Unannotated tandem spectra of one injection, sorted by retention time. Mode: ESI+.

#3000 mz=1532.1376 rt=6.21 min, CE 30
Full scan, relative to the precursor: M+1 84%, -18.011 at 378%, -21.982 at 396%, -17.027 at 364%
strong (>30%): 184.0734 391.3197 778.5908 387.2899 304.2083 777.5597
medium (5-30%): 164.0083 81.0699 392.2898 776.5488 95.0855 711.0433 743.3451 364.2596 208.4524 1064.2804 362.1119 509.8040 105.2781 107.0853

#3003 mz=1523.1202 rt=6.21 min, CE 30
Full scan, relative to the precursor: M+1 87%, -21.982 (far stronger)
strong (>30%): 164.0082 120.9662 768.5546 769.5549 776.5544 777.5601 304.2084
medium (5-30%): 627.5256 734.5146 733.5136 628.5346 606.5525 605.5453 725.5087 713.2131 95.0853 726.5170 145.9978 83.0853 97.1010 635.5255 265.2542

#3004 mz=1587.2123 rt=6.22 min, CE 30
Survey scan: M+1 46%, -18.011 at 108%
strong (>30%): 184.0735
medium (5-30%): 304.2254 840.6486 841.6475 185.0768 712.6581
weak (<5%): 86.0968 132.0162

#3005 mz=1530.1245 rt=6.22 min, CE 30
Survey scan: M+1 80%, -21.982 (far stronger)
strong (>30%): 776.5563 643.5681 605.5524 733.5131 120.9663 304.2175 164.0080
medium (5-30%): 711.0063 184.0728 93.0699 95.0857 493.2608 204.9643 1033.5685 205.4733 81.0696 110.5539 125.9273 176.5916 109.1008 95.0335 157.2437

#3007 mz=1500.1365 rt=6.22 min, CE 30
strong (>30%): 605.5503 391.3206
medium (5-30%): 364.2611 95.0856 81.0700 109.1012 613.5552 97.1012 83.0857 93.0701 121.1012 266.2846
weak (<5%): 754.5794 71.0857 135.1168 79.0543 85.1013

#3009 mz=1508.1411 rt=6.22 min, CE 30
strong (>30%): 391.3206 364.2610
medium (5-30%): 613.5559 95.0856 81.0700 754.5737 363.2884 266.2846 279.2678 184.0735 93.0701 121.1012
weak (<5%): 109.1013 79.0542 107.0855 83.0855

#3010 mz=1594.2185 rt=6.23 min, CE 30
strong (>30%): 184.0734
medium (5-30%): 304.2260 86.0967 840.6409 207.6822 147.0788 1228.5530 621.1258 897.0599 80.3472 114.5552 107.0449
weak (<5%): 341.3809 111.3171

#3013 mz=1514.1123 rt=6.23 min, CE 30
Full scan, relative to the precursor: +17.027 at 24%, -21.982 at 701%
strong (>30%): 768.5510 164.0083 627.5314 120.9662
medium (5-30%): 605.5505 725.5123 184.0734 304.2141
weak (<5%): 95.0854

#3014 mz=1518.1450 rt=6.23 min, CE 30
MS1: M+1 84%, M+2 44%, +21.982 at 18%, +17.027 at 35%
strong (>30%): 631.5657 605.5499
medium (5-30%): 95.0856 81.0700 83.0855 109.1012 121.1012 97.1015 265.2534 184.0735 135.1165 304.2097 111.1166 123.1167 71.0855
weak (<5%): 85.1011

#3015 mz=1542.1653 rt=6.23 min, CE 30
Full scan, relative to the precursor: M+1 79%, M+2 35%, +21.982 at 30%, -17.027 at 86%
strong (>30%): 184.0735 655.5689 605.5500
medium (5-30%): 788.6142 164.0083 304.2025 120.9663 369.3348 795.5609
weak (<5%): 796.5928 86.0964 95.0857

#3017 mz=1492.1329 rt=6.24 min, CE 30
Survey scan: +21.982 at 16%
strong (>30%): 605.5501
medium (5-30%): 95.0857
weak (<5%): 109.1012 81.0699 97.1012 83.0855

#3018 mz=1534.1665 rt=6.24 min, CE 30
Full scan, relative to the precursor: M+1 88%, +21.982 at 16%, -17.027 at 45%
strong (>30%): 184.0736 391.3208
medium (5-30%): 788.6196 304.2029 390.2785 364.2605 417.3347 95.0853 121.1012 81.0700 613.5524 79.0544 639.5659 363.2916 107.0853 780.5937 1158.7837
weak (<5%): 712.7119 93.0700 160.8955 1453.6934 76.7509

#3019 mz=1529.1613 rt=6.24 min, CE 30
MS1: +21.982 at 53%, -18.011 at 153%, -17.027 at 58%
strong (>30%): 304.2069 632.5706 184.0734 606.5519 95.0853 633.5683
medium (5-30%): 631.5648 607.5516 712.7923 81.0700 605.5444 391.3233 1000.3124 393.3275 392.3236 279.7833 1521.8933 102.5298 426.4684 85.9545

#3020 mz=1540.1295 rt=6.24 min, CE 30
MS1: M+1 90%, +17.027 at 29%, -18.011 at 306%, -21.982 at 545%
strong (>30%): 794.5673 164.0083 768.5480 120.9661 184.0731 304.2020
medium (5-30%): 653.5439 627.5317 605.5500 427.8517 239.7079 1138.3619 302.9211 400.6628 301.5114 71.0433 70.8614

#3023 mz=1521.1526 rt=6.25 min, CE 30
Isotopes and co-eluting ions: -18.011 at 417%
strong (>30%): 632.5655 633.5725 606.5519 304.1977 184.0736 607.5582
medium (5-30%): 95.0855 711.0956 634.5674 710.9750 1065.9340 605.5488 237.9619 1294.8386 802.2214 109.1011 265.5151 125.7802 120.9661 83.0854 332.7693 307.2239

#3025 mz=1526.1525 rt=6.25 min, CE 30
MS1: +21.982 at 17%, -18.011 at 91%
strong (>30%): 605.5502 391.3204 631.5662 95.0857
medium (5-30%): 81.0699 390.2764 184.0737 109.1012 83.0856 93.0698 364.2628 79.0543 639.5724 121.1013 135.1171 97.1014 304.1945
weak (<5%): 265.2526 123.1173 417.3391

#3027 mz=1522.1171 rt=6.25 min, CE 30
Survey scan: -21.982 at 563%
strong (>30%): 768.5526 164.0086 776.5547 120.9661 627.5330 605.5554
medium (5-30%): 733.5132 635.5374 725.5117 304.2289 304.1891 95.0856 712.8777 97.1012 184.0726 81.0699 109.1010 633.5602 135.1176
weak (<5%): 279.2679 83.0857 187.5251

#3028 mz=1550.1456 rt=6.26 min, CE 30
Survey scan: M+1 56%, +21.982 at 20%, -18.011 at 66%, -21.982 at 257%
strong (>30%): 655.5654 304.2208 184.0735 164.0078 120.9658 391.3231 769.5411
medium (5-30%): 319.3674 628.2646 93.0699 139.0742 369.3355 788.1357 75.6075 468.8737 225.2683

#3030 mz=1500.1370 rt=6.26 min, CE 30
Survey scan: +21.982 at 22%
strong (>30%): 605.5500 391.3206
medium (5-30%): 364.2607 95.0856 81.0700 184.0731 109.1013 613.5522 363.2894 93.0699
weak (<5%): 83.0857 121.1010 97.1012 746.5880

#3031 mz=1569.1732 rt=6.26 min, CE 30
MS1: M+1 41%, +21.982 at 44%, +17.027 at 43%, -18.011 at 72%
strong (>30%): 184.0739 304.2110
medium (5-30%): 606.5515 682.5812 681.5809 605.5460 711.0337 95.0849 109.1013 337.1756 176.3809 627.4921 355.0180

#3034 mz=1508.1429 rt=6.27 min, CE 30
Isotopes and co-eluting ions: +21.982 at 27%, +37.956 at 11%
strong (>30%): 391.3204 364.2623
medium (5-30%): 363.2896 184.0729 304.1925 304.2331 754.5725 613.5603 712.8122 392.2916 81.0700 762.5984 107.0861 1420.1250
weak (<5%): 95.0859 951.2938 76.0803 677.1097 157.4732 88.2409 259.9587

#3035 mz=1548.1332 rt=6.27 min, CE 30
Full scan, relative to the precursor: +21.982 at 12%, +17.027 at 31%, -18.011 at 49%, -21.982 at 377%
strong (>30%): 802.5741 164.0085 768.5561 120.9666 794.5678 184.0736 304.2157
medium (5-30%): 627.5356 759.5222 776.5580 661.5436 81.0698 725.5078 605.5489 1126.3951 1145.6609 327.9517 231.2380 647.7650 163.0087

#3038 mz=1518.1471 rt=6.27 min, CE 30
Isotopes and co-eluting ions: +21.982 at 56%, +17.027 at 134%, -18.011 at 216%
strong (>30%): 605.5500 631.5675 184.0735
medium (5-30%): 304.2046 95.0856 109.1017 712.5474 135.1169 1021.3400 83.0858 297.1202 195.4982 224.7877 110.6651 86.0964 81.0701 282.7234 983.3419 401.9054 72.6729 71.0856
weak (<5%): 98.1742

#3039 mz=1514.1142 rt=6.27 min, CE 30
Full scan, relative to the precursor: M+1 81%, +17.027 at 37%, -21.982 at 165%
strong (>30%): 768.5490 120.9661 164.0086
medium (5-30%): 304.2014 184.0738 627.5236 711.0660 605.5472 1115.0641 1296.4574 398.3698 1050.1494 130.6114 157.7585 108.0658 107.4019 156.0372 80.1263 158.0401 88.0695

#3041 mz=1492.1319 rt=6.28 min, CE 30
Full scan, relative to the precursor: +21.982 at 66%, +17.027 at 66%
strong (>30%): 605.5496
medium (5-30%): 184.0733 304.2022 746.5853
weak (<5%): 109.1008 81.0699 712.6936

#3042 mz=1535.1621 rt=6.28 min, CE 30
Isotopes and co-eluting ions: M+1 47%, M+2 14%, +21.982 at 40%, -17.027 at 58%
strong (>30%): 391.3223 304.2192 392.3259
medium (5-30%): 184.0733 390.2765 95.0856 81.0699 186.8091 516.9332 266.2883 83.0854 121.1021 393.9635 218.5678 87.8992 156.9979 80.7248 91.8412

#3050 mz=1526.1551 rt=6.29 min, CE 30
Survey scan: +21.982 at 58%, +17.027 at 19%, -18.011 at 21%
strong (>30%): 184.0738 605.5493 391.3229 304.2064
medium (5-30%): 631.5667 1100.3109 1100.5610 433.4074 161.5452 78.5532 183.3554

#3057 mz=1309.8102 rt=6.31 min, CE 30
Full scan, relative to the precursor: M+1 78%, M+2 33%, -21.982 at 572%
strong (>30%): 336.0662 1309.8119 996.7265
medium (5-30%): 1291.7812 132.9870 304.2052
weak (<5%): 834.6764

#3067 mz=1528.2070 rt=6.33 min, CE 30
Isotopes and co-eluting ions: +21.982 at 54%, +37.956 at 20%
strong (>30%): 184.0732
medium (5-30%): 304.2067 748.6170 86.0966 712.8906

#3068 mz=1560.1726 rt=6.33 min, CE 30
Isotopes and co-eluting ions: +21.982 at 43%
strong (>30%): 389.3054 392.2943 304.1966
medium (5-30%): 184.0734 81.0700 294.3148 95.0857 391.3192 712.8931 390.2770 93.0696 307.3005 107.0857 1526.1815 105.0700 88.6215 495.0044 91.0549 82.7127 119.2056 89.8031

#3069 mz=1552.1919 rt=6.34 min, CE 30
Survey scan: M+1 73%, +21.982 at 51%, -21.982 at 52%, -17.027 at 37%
strong (>30%): 184.0735
medium (5-30%): 631.5617 772.6141 389.3042 304.2000 86.0963 771.6013 711.0600
weak (<5%): 834.7463 84.7906 104.4010 336.0725 214.8210 1421.1725 772.7950

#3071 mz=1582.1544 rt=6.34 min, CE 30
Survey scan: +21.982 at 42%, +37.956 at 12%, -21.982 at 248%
strong (>30%): 802.5714 803.5745 120.9661 164.0084 184.0738
medium (5-30%): 304.1963 759.5197 661.5536 760.5258 1353.8633 218.2431 383.3997 963.4144 394.3387 82.8572 385.4554 1000.0439 83.1045 611.1225 89.9513

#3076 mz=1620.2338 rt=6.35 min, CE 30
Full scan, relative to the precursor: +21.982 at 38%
strong (>30%): 184.0734
medium (5-30%): 840.6599 86.0964 841.6496 304.2178

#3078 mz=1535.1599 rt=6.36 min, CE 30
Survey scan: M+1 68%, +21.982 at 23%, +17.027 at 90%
strong (>30%): 389.3043 392.2909 390.3084 363.2874
medium (5-30%): 304.2213 93.0701 393.2952 307.3009 79.0543 81.0701 121.1010 95.0854 294.3157 364.2934 107.0851 391.3227 91.0543 184.0731 712.8052 119.0856 514.3968 97.0649

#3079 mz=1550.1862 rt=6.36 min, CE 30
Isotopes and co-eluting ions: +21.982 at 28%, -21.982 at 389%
strong (>30%): 770.6038 711.5328
medium (5-30%): 304.2166 146.9819 86.0964 184.0727 71.0857 565.5527 711.0726 711.6496 537.5323 1165.7294 85.1014 98.0477 304.1810 84.7290 482.8177 448.9993 525.7798 241.5977 293.3813

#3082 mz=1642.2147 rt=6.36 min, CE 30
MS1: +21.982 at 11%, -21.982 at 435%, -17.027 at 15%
strong (>30%): 304.2210 863.6261 862.6180 146.9825 304.1852
medium (5-30%): 713.3590 244.4995 506.0163 353.3461 803.5611 1316.6340 264.0515 146.3115 222.6562 163.3778 108.2951 92.5474 155.9491

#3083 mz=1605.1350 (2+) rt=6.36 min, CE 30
strong (>30%): 825.5579 824.5511
medium (5-30%): 304.2170 167.9797 185.9897 433.1074 463.3111 490.6364 105.2372 110.5539 311.1060 96.4428 167.3235
weak (<5%): 550.4756 76.3623 197.7982 125.6771

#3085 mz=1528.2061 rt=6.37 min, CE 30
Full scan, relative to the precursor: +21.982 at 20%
strong (>30%): 184.0734
medium (5-30%): 748.6187 749.6248 86.0964 185.0772
weak (<5%): 304.2012 125.0001

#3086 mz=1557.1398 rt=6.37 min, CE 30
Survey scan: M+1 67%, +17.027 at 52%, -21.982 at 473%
strong (>30%): 120.9663 164.0086 803.5718 184.0731 776.5560 802.5648 304.2249 711.0894 304.1871 760.5334
medium (5-30%): 777.5601 190.4203 200.3572 177.9085 227.1251 233.3399 746.1968 158.5882 154.1436 101.6539

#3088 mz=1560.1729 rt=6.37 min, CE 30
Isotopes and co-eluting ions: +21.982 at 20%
strong (>30%): 389.3050 392.2925
medium (5-30%): 639.5715 95.0855 81.0700 294.3159 780.5937 93.0700 91.0543 79.0543 121.1014
weak (<5%): 307.2998 107.0856 109.1013 105.0697

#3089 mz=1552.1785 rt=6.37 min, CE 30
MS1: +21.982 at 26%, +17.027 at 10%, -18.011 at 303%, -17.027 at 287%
strong (>30%): 631.5649 184.0733 389.3038
medium (5-30%): 772.6104 304.1974 81.0697 392.2919 95.0854 771.6064 657.5828 798.5360 770.5930
weak (<5%): 86.0963 72.6139 1105.6732 366.6437 149.1300 109.1010 139.6006 122.0829

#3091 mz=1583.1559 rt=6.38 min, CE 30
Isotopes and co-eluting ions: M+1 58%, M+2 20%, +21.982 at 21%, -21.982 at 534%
strong (>30%): 802.5720 803.5739 120.9661 164.0081
medium (5-30%): 760.5383 759.5317 304.2216 307.2995 662.5526 491.2538 661.5499 184.0744 713.1964 304.1854 81.0698
weak (<5%): 95.0855

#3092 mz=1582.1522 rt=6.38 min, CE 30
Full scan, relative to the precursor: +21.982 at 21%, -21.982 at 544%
strong (>30%): 802.5713 759.5305
medium (5-30%): 120.9663 164.0082 661.5532 304.2198 307.3000
weak (<5%): 184.0742

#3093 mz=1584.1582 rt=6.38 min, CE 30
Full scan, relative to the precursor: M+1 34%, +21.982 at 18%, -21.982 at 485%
strong (>30%): 803.5760 120.9662 804.5780 802.5654 304.1976 164.0084
medium (5-30%): 759.5310 184.0735 307.2993 760.5371 492.2536 761.5358 491.2531 714.4014 516.6198 71.8590 88.0955 276.4173 70.5377 352.3170 270.6418 114.1873

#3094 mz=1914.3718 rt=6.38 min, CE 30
strong (>30%): 264.2683 389.3050 630.6144
medium (5-30%): 265.2728 631.6199 392.2943 282.2807 304.1927 390.3069 711.1224 1117.7780 252.2681 1573.4130 1116.7764 440.0402 112.0842
weak (<5%): 300.8448 1524.0691 271.7896 112.0423 80.0143

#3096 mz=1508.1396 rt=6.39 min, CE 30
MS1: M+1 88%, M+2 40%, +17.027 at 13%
strong (>30%): 363.2912 392.2913 304.2053
medium (5-30%): 81.0698 93.0698 712.4738 233.0567 613.5585 1132.3732 152.3796

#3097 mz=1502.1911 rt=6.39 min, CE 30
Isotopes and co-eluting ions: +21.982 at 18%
strong (>30%): 184.0731 304.1948
medium (5-30%): 304.2372 749.6309 714.3867 1372.2145 471.4604 748.6050 297.0128 357.3646

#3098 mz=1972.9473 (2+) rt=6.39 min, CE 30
strong (>30%): 802.5726 803.5757 824.5482
medium (5-30%): 759.5248 164.0078 825.5505 184.0735 120.9663 304.1990 661.5539 760.5286 389.3057 802.4193 826.5513
weak (<5%): 167.9797 142.9448 666.8873 98.6370

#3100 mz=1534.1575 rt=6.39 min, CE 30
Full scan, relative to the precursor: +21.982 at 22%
strong (>30%): 389.3051 392.2925 363.2889
medium (5-30%): 81.0699 294.3159 95.0855 93.0701 121.1014 79.0543 91.0542 107.0856 135.1165 307.2989 639.5710 119.0856 304.2230 83.0856 133.1008 109.1015 131.0851 613.5628
weak (<5%): 97.0648

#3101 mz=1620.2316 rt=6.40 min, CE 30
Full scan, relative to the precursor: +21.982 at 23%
strong (>30%): 184.0734
medium (5-30%): 840.6457 841.6627 86.0964
weak (<5%): 304.2239 185.0772

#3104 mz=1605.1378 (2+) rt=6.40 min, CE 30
strong (>30%): 825.5552 824.5521
medium (5-30%): 304.2301 304.1913 167.9790 2560.7104
weak (<5%): 247.9805 2863.4563 781.4971 164.1633 613.7742

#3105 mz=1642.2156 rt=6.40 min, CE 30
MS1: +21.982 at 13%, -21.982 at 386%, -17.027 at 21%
strong (>30%): 304.2059 863.6269 862.6307 679.5660
medium (5-30%): 146.9816 804.5668 1174.6670 76.6881 680.5712 727.9615 494.1523 127.9963 832.5074 620.4146 104.6638 166.8680

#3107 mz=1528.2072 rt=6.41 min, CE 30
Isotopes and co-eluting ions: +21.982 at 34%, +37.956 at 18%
strong (>30%): 184.0734
medium (5-30%): 304.2076 712.8781 749.6169
weak (<5%): 86.0964 124.9998

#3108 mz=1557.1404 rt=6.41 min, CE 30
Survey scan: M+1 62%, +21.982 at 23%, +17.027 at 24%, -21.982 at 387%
strong (>30%): 802.5730 803.5744 777.5583 164.0083 184.0739 776.5590 304.1992 120.9661
medium (5-30%): 712.9069 734.5173 1440.6010 733.5173 913.7931 83.0859 95.0855 147.9423 83.2366 166.4390 141.9126 94.6761 147.9028 112.1554

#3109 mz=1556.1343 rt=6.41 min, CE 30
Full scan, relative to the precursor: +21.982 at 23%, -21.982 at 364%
strong (>30%): 802.5710 184.0735 776.5547 733.5132 120.9664 164.0080 304.2083
medium (5-30%): 759.5235 491.2553 80.7825 1326.6942 1150.7850 77.7197 223.0169 91.8072 144.9130 268.3665 92.9100 219.5764

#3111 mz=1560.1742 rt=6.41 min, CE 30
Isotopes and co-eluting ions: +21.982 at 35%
strong (>30%): 389.3050 392.2928 390.3085
medium (5-30%): 81.0698 393.2963 93.0701 640.5728 304.2191 294.3167 639.5718 121.1014 95.0858 780.5862

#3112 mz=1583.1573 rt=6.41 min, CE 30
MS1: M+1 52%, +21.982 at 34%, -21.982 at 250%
strong (>30%): 803.5781 802.5697 120.9661 164.0082
medium (5-30%): 759.5282 304.2001 184.0734 760.5298 95.0855 491.2563 145.9966 81.0694 195.3944 108.6394 142.5808 134.8397 75.6557

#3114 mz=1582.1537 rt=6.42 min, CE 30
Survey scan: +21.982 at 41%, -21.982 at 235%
strong (>30%): 802.5682
medium (5-30%): 120.9667 759.5271 304.2172 164.0090 307.3029 661.5457 711.4672 210.0358
weak (<5%): 414.2714 253.7052 1397.3081 401.6282 114.9107 316.1035 80.0639 121.5282 123.3408 278.0529

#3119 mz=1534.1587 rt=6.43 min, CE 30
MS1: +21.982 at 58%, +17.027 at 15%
strong (>30%): 389.3051 392.2917 363.2886
medium (5-30%): 304.1949 304.2339 294.3144 454.6692 636.0372 1234.9255 81.0700 268.5790 133.1015

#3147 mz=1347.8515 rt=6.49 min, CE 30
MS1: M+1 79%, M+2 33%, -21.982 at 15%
strong (>30%): 1347.8495 982.7165
medium (5-30%): 304.2000 820.6680 1144.7740
weak (<5%): 388.1249

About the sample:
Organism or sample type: Homo sapiens
MS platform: Thermo Q Exactive HF hybrid Orbitrap
Mass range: highmz
Time: 12 days
Genotype: HADHA mutant
Method: reversed phase C18, positive mode
Treatment: fatty acid supplementation
Material: iPSC-derived cardiomyocytes
Dataset: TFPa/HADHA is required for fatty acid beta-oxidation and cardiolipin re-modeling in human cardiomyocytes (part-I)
